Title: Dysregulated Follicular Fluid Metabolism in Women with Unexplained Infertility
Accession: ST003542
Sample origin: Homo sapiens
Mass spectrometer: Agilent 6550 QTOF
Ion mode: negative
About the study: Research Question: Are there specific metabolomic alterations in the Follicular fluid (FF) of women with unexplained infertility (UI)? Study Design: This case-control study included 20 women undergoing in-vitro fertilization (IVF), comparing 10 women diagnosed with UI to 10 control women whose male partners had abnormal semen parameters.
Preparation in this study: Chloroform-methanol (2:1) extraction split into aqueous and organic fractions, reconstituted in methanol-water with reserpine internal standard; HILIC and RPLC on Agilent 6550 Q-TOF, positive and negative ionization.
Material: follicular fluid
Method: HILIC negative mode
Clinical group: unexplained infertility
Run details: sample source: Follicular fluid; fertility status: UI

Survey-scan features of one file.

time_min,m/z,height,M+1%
11.23,223.039,4.4e2,-
11.28,158.042,1.2e3,-
11.28,225.041,9.4e2,-
11.28,396.097,6.7e2,-
11.28,207.046,5.8e2,-
11.28,299.947,5.7e2,-
11.28,447.086,5.4e2,-
11.28,618.297,4.4e2,-
11.30,442.567,9.1e2,-
11.30,437.068,8.4e2,-
11.30,202.068,7.1e2,-
11.30,455.063,5.2e2,-
11.30,394.098,4.4e2,-
11.32,123.899,9.9e2,-
11.32,163.020,6.4e2,-
11.32,164.032,5.0e2,-
11.32,130.047,4.9e2,-
11.32,261.888,4.8e2,-
11.32,255.046,4.3e2,-
11.33,273.031,6.1e2,-
11.33,439.101,4.7e2,-
11.35,194.041,1.6e3,-
11.35,436.566,6.8e2,-
11.35,176.833,5.8e2,-
11.35,473.565,5.3e2,-
11.35,318.055,4.4e2,-
11.40,367.055,6.7e2,-
11.40,375.894,5.3e2,-
11.45,221.898,4.4e2,-
11.47,218.063,7.7e2,-
11.47,125.897,7.6e2,-
11.47,291.035,6.9e2,-
11.47,502.071,6.0e2,-
11.47,144.027,5.8e2,-
11.47,177.907,5.4e2,-
11.47,179.051,5.3e2,-
11.47,343.105,4.8e2,-
11.47,255.228,4.5e2,-
11.47,297.147,4.4e2,-
11.47,196.991,4.4e2,-
11.48,279.034,6.2e2,-
11.48,190.995,5.9e2,-
11.48,227.098,4.8e2,-
11.48,273.056,4.5e2,-
11.50,465.565,7.7e2,-
11.50,290.057,7.6e2,-
11.50,390.116,6.3e2,-
11.50,450.564,6.2e2,-
11.50,408.062,6.2e2,-
11.50,449.071,6.2e2,-
11.50,427.103,5.4e2,-
11.50,235.005,5.0e2,-
11.50,459.167,4.9e2,-
11.50,196.031,4.7e2,-
11.50,271.037,4.3e2,-
11.52,442.067,1.0e3,-
11.52,217.079,1.0e3,-
11.52,279.102,8.5e2,-
11.52,415.102,7.3e2,-
11.52,501.169,4.4e2,-
11.55,204.084,1.0e3,-
11.55,420.091,9.5e2,-
11.55,255.013,7.3e2,-
11.55,150.052,7.0e2,-
11.55,429.074,6.4e2,-
11.55,396.096,4.6e2,-
11.55,526.059,4.4e2,-
11.55,493.109,4.2e2,-
11.63,260.073,1.4e3,-
11.63,231.093,8.8e2,-
11.63,361.090,8.2e2,-
11.63,402.131,5.9e2,-
11.64,196.873,8.0e2,-
11.64,150.886,7.9e2,-
11.66,119.032,1.0e3,-
11.66,375.095,8.4e2,-
11.66,162.039,4.5e2,-
11.66,458.072,4.3e2,-
11.68,126.019,1.2e3,-
11.68,430.132,7.7e2,-
11.68,318.058,6.4e2,-
11.68,479.074,5.3e2,-
11.68,432.125,5.2e2,-
11.68,364.071,5.0e2,-
11.69,256.090,2.3e3,-
11.69,374.081,1.4e3,-
11.69,297.078,8.3e2,-
11.69,277.077,7.9e2,-
11.69,158.976,7.7e2,-
11.69,402.122,5.2e2,-
11.71,332.066,2.0e3,-
11.71,126.017,1.4e3,-
11.71,296.027,8.1e2,-
11.71,309.043,7.3e2,-
11.71,278.063,5.8e2,-
11.71,138.857,5.7e2,-
11.71,234.000,4.9e2,-
11.71,122.022,4.7e2,-
11.71,493.061,4.5e2,-
11.73,256.055,9.2e2,-
11.73,390.118,7.0e2,-
11.73,399.036,6.2e2,-
11.73,203.827,5.5e2,-
11.73,211.049,4.8e2,-
11.79,277.049,8.4e2,-
11.79,379.078,8.0e2,-
11.79,350.116,7.0e2,-
11.79,140.032,6.3e2,-
11.79,321.069,6.1e2,-
11.79,222.988,5.9e2,-
11.79,217.042,5.2e2,-
11.79,363.135,4.9e2,-
11.79,328.014,4.3e2,-
11.81,558.193,6.2e2,-
11.81,255.015,5.3e2,-
11.81,378.091,5.1e2,-
11.83,237.057,1.6e3,-
11.83,128.008,1.1e3,-
11.83,333.070,6.7e2,-
11.83,277.079,6.2e2,-
11.83,414.142,5.0e2,-
11.83,473.567,4.9e2,-
11.83,314.901,4.5e2,-
11.83,457.182,4.4e2,-
11.87,238.048,7.8e2,-
11.87,218.060,5.3e2,-
11.87,178.029,5.1e2,-
11.87,397.166,4.9e2,-
11.88,401.997,5.2e2,-
11.88,463.082,5.0e2,-
11.88,216.067,4.3e2,-
11.88,318.091,4.3e2,-
11.92,275.044,7.5e2,-
11.92,188.052,6.7e2,-
11.99,215.063,1.4e3,-
11.99,116.032,1.1e3,-
11.99,354.142,7.7e2,-
11.99,254.018,5.1e2,-
11.99,355.995,4.3e2,-
12.00,443.086,9.1e2,-
12.00,291.031,4.8e2,-
12.00,145.055,4.6e2,-
12.02,369.096,6.6e2,-
12.02,177.907,5.7e2,-
12.02,303.065,5.4e2,-
12.02,449.069,5.0e2,-
12.02,131.032,4.7e2,-
12.04,203.059,5.9e2,-
12.04,401.074,4.5e2,-
12.05,229.114,5.6e2,-
12.05,194.901,4.5e2,-
12.07,375.893,5.6e2,-
12.10,299.948,7.7e2,-
12.10,333.071,6.2e2,-
12.16,212.923,6.5e2,-
12.16,283.259,5.1e2,-
12.16,260.913,4.4e2,-
12.17,179.052,2.4e3,-
12.17,336.045,1.2e3,-
12.17,188.053,5.9e2,-
12.17,203.796,5.3e2,-
12.19,437.071,4.8e2,-
12.21,216.094,6.7e2,-
12.21,173.089,6.6e2,-
12.21,217.102,4.2e2,-
12.22,198.804,1.5e3,-
12.22,217.030,5.1e2,-
12.22,357.025,4.8e2,-
12.24,258.815,1.6e3,-
12.24,165.003,8.7e2,-
12.24,183.011,6.3e2,-
12.29,166.010,7.0e2,-
12.35,165.833,1.3e3,-
12.35,260.811,7.2e2,-
12.35,170.017,7.1e2,-
12.35,209.026,5.8e2,-
12.36,165.006,6.2e2,-
12.36,287.063,4.7e2,-
12.38,171.017,8.2e2,-
12.38,123.005,5.5e2,-
12.38,179.837,4.9e2,-
12.40,203.828,5.8e2,-
12.41,130.963,8.0e2,-
12.41,145.011,5.0e2,-
12.43,217.846,1.9e3,-
12.45,275.045,6.1e2,-
12.45,129.053,4.3e2,-
12.48,220.841,2.1e3,-
12.48,205.031,1.8e3,-
12.48,256.818,1.6e3,-
12.48,200.801,8.5e2,-
12.53,196.807,1.2e3,-
12.53,201.830,8.1e2,-
12.53,375.090,6.1e2,-
12.53,218.063,5.9e2,-
12.53,208.909,5.7e2,-
12.53,309.114,4.3e2,-
12.57,222.838,1.4e3,-
12.57,253.822,1.2e3,-
12.57,319.061,7.2e2,-
